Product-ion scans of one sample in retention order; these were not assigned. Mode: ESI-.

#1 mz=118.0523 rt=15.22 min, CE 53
#Ion m/z	INTENSITY
57.5236	55
60.8947	46
74.0248	100
86.6449	59
91.9916	67

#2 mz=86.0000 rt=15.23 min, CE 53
#Ion m/z	INTENSITY
62.1429	85
63.8294	82
67.7440	100

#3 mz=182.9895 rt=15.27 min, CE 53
#Ion m/z	INTENSITY
68.9958	100
112.9869	23

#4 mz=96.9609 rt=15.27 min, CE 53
#Ion m/z	INTENSITY
78.9594	7
79.9578	36
96.9612	100

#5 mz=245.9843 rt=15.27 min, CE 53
#Ion m/z	INTENSITY
61.9883	100

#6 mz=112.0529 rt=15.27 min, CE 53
#Ion m/z	INTENSITY
50.5393	8
52.6277	9
57.7401	9
58.8013	9
73.5598	8
98.7994	12
112.0532	100

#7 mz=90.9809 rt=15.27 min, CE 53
#Ion m/z	INTENSITY
56.2387	95
57.7365	92
60.4223	84
65.4436	85
65.7162	89
69.5639	95
84.5877	100

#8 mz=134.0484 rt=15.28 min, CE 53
#Ion m/z	INTENSITY
61.1515	17
65.2713	12
71.1216	15
91.9908	20
105.2972	17
107.0381	33
134.0490	100

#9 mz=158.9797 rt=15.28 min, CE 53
#Ion m/z	INTENSITY
58.8870	38
91.9898	100
102.9901	67
130.9852	62
140.1250	50

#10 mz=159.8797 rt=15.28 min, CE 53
#Ion m/z	INTENSITY
50.3652	15
60.5826	16
61.9883	100
75.7340	18
80.1313	17
141.8697	46
156.5961	23
159.8798	27

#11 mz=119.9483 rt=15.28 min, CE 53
#Ion m/z	INTENSITY
50.1307	16
56.2532	16
58.8968	17
61.9883	100
77.4274	20
91.4474	22
96.6321	18

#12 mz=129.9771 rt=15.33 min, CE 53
#Ion m/z	INTENSITY
50.9721	4
53.9291	4
57.8347	4
58.7133	5
61.9884	100
71.8740	5
105.2326	5
119.4730	5

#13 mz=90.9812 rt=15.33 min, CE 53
#Ion m/z	INTENSITY
51.8964	100
58.2719	87
59.6622	88
63.2752	98

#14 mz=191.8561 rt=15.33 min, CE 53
#Ion m/z	INTENSITY
59.5336	10
61.9884	100
66.7910	11
91.8383	13
145.8638	29
163.8734	23

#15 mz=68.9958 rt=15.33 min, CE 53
#Ion m/z	INTENSITY
61.6775	90
67.1836	100
67.4179	80

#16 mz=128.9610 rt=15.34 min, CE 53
#Ion m/z	INTENSITY
50.7155	26
51.4214	25
52.6226	27
59.2639	25
66.0658	24
84.9436	100
86.6910	26
91.9913	42
92.6225	27
103.5571	25

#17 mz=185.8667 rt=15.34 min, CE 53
#Ion m/z	INTENSITY
61.9884	100
91.9896	38
139.8741	46
157.8841	33
167.1355	27

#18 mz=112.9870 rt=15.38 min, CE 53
#Ion m/z	INTENSITY
68.9959	100

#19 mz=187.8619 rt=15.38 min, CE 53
#Ion m/z	INTENSITY
61.9883	100
141.8695	61
159.8801	36
187.8619	6

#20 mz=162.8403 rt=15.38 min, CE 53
#Ion m/z	INTENSITY
51.9978	6
56.0002	6
61.9883	15
88.0087	10
91.9915	9
116.9988	8
162.8406	100

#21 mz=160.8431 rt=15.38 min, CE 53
#Ion m/z	INTENSITY
55.6899	6
63.1324	5
64.4409	5
65.1284	5
66.4399	6
67.5219	7
72.6080	6
80.0790	9
90.7226	6
91.9912	10
122.7103	6
160.8434	100

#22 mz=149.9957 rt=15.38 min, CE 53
#Ion m/z	INTENSITY
58.6037	56
59.5923	46
64.2259	48
91.9920	100
110.9951	53
117.3914	61

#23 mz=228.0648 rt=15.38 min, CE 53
#Ion m/z	INTENSITY
58.9220	9
78.9593	100
121.1040	12
134.9619	12

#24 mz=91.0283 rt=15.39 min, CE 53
#Ion m/z	INTENSITY
58.9964	100
63.2958	78
82.8467	81
85.8545	90

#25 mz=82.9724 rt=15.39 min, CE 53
#Ion m/z	INTENSITY
54.5239	76
57.1220	77
66.2224	89
78.1288	100

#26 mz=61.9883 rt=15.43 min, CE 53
#Ion m/z	INTENSITY
61.9884	100

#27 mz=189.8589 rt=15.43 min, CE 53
#Ion m/z	INTENSITY
61.9883	100
91.9914	4
122.0770	3
143.8665	56
161.8772	32
189.8593	4

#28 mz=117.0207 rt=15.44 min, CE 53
#Ion m/z	INTENSITY
71.0501	21
73.0298	100
99.9273	25
101.9286	23

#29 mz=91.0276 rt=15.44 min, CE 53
#Ion m/z	INTENSITY
74.7824	100

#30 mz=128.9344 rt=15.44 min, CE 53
#Ion m/z	INTENSITY
50.4732	18
50.9445	18
54.1646	19
56.8418	18
57.1680	18
61.4855	19
69.6259	21
75.6346	20
84.9440	100
95.1541	28
98.0521	24

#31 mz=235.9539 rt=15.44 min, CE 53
#Ion m/z	INTENSITY
61.9884	100
91.9885	15
91.9935	12
155.8085	8

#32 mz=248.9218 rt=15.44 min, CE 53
#Ion m/z	INTENSITY
75.9953	45
91.9914	100
99.9267	70
168.0532	56

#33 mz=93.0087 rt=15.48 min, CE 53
#Ion m/z	INTENSITY
65.9987	75
80.1429	100

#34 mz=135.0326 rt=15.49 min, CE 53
#Ion m/z	INTENSITY
60.9433	9
65.0144	37
74.8969	8
78.9449	8
89.0251	17
91.9919	12
92.0261	100
135.0330	50

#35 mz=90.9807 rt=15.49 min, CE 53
#Ion m/z	INTENSITY
50.5638	93
56.2777	100
56.5885	87
67.0158	85

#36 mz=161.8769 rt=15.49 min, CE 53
#Ion m/z	INTENSITY
55.5060	35
57.4091	37
68.0968	42
73.2789	43
84.7294	47
89.4910	44
91.9920	70
143.8664	100

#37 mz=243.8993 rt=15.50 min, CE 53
#Ion m/z	INTENSITY
59.0021	36
59.2395	29
61.9884	100
69.7973	29
93.3167	32
99.3679	28
107.1472	34

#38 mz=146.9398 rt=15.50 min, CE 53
#Ion m/z	INTENSITY
61.9884	100

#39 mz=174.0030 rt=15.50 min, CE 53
#Ion m/z	INTENSITY
61.9687	18
61.9885	100
63.0141	17
65.0129	16
91.9926	21

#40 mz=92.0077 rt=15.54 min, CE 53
#Ion m/z	INTENSITY
54.2802	91
55.3215	98
61.5759	100
65.6326	90
66.9596	98
83.0625	96
85.3418	88

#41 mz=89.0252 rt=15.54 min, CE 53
#Ion m/z	INTENSITY
57.3966	2
57.3996	2
59.0278	2
71.0135	2
86.3742	2
89.0253	100

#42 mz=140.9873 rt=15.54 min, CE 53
#Ion m/z	INTENSITY
60.4905	83
102.1723	100
113.9260	93
130.3814	87

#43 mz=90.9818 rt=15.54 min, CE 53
#Ion m/z	INTENSITY
59.4335	79
60.9777	80
61.3924	100
66.3394	95
72.3340	83
88.5260	91

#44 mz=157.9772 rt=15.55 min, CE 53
#Ion m/z	INTENSITY
51.8494	9
60.1440	9
61.9883	100
67.4385	11
72.4742	10
78.8178	9
91.9903	23
112.0532	24

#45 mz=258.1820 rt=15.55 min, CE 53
#Ion m/z	INTENSITY
58.7204	73
65.2350	81
71.5976	74
83.6513	91
87.6790	73
91.9909	100

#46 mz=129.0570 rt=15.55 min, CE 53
#Ion m/z	INTENSITY
68.1831	31
84.9439	100
90.2238	38
91.9907	76
110.0186	43

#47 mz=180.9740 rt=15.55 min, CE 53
#Ion m/z	INTENSITY
53.9686	52
62.0253	55
91.9895	100
91.9946	75

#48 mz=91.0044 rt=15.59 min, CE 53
#Ion m/z	INTENSITY
50.6228	86
66.2520	100
84.7740	96

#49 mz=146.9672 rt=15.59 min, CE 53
#Ion m/z	INTENSITY
61.9883	100

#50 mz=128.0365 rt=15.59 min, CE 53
#Ion m/z	INTENSITY
73.8308	8
91.9915	7
103.4981	8
128.0367	100

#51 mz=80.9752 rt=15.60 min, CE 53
#Ion m/z	INTENSITY
57.9915	86
68.8920	100
79.4565	99

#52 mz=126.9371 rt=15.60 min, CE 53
#Ion m/z	INTENSITY
65.8110	13
82.9464	100
89.4252	17
90.6194	15
93.5245	13
112.2539	15
112.3102	14
112.7261	15
117.0496	16

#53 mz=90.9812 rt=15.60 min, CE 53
#Ion m/z	INTENSITY
51.4276	69
59.9855	90
60.2180	79
65.2934	100
70.6904	81
74.7097	69

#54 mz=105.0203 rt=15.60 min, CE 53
#Ion m/z	INTENSITY
52.6133	20
55.1523	21
59.0138	100
65.2088	20
68.3298	23
100.9816	22

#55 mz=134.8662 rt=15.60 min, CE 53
#Ion m/z	INTENSITY
65.0145	33
66.0097	17
89.0253	18
92.0261	100
134.8666	95

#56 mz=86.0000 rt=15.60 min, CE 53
#Ion m/z	INTENSITY
64.7368	22
80.6167	26
86.0002	100

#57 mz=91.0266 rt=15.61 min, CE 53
#Ion m/z	INTENSITY
71.1004	81
85.0534	100

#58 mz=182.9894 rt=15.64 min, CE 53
#Ion m/z	INTENSITY
68.9958	100
112.9871	26

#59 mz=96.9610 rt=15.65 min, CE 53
#Ion m/z	INTENSITY
78.9595	25
79.9578	36
90.2228	2
96.9612	100

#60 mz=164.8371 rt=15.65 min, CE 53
#Ion m/z	INTENSITY
127.5638	5
164.8374	100

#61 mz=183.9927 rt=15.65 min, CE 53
#Ion m/z	INTENSITY
57.9756	11
61.9885	9
68.9958	100
69.9993	49
91.9907	20
112.1138	8
112.9872	15
113.9904	22
126.0508	9
170.8619	8

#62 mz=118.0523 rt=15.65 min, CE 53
#Ion m/z	INTENSITY
70.9222	33
72.0092	51
74.0249	100
118.0524	60

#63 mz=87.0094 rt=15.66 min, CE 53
#Ion m/z	INTENSITY
74.1848	100
74.8004	86

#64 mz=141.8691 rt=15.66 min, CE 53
#Ion m/z	INTENSITY
90.3476	69
91.9915	100
105.2144	66
112.6144	68
120.2077	77
121.3278	69

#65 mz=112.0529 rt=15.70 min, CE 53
#Ion m/z	INTENSITY
61.7225	7
70.2125	8
77.8621	9
79.3161	8
86.9492	8
112.0531	100

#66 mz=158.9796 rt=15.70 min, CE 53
#Ion m/z	INTENSITY
67.9015	15
93.9921	15
102.9897	100
130.9850	58

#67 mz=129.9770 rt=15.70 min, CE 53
#Ion m/z	INTENSITY
61.9883	100
63.9481	3
91.9918	7

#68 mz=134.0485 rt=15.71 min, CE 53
#Ion m/z	INTENSITY
82.1177	22
92.0262	28
107.0376	64
134.0488	100

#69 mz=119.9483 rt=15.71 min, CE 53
#Ion m/z	INTENSITY
61.9883	100
81.8928	7
87.9793	8
91.9923	8

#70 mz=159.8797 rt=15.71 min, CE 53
#Ion m/z	INTENSITY
58.9269	18
61.9884	100
91.9911	38
101.1053	18
141.8695	75
159.8800	30

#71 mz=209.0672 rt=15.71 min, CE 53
#Ion m/z	INTENSITY
54.1220	42
58.7642	40
63.4058	47
67.5177	42
69.9927	47
91.9923	100
99.7789	46
197.6874	48

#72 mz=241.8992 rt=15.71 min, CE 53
#Ion m/z	INTENSITY
51.9416	7
61.9883	32
91.9892	13
91.9938	10
103.9215	100
146.9741	11

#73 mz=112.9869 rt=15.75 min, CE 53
#Ion m/z	INTENSITY
68.9958	100
91.9916	3

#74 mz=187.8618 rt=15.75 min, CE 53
#Ion m/z	INTENSITY
61.9883	100
141.8695	57
159.8801	42
187.8625	7

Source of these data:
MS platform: Thermo Q Exactive Orbitrap
Run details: run type: pooled QC; material: Duodenum; chromatography: HILIC; Merck SeQuant ZIC-HILIC (150 x 2.1 mm, 5 µm)
Project: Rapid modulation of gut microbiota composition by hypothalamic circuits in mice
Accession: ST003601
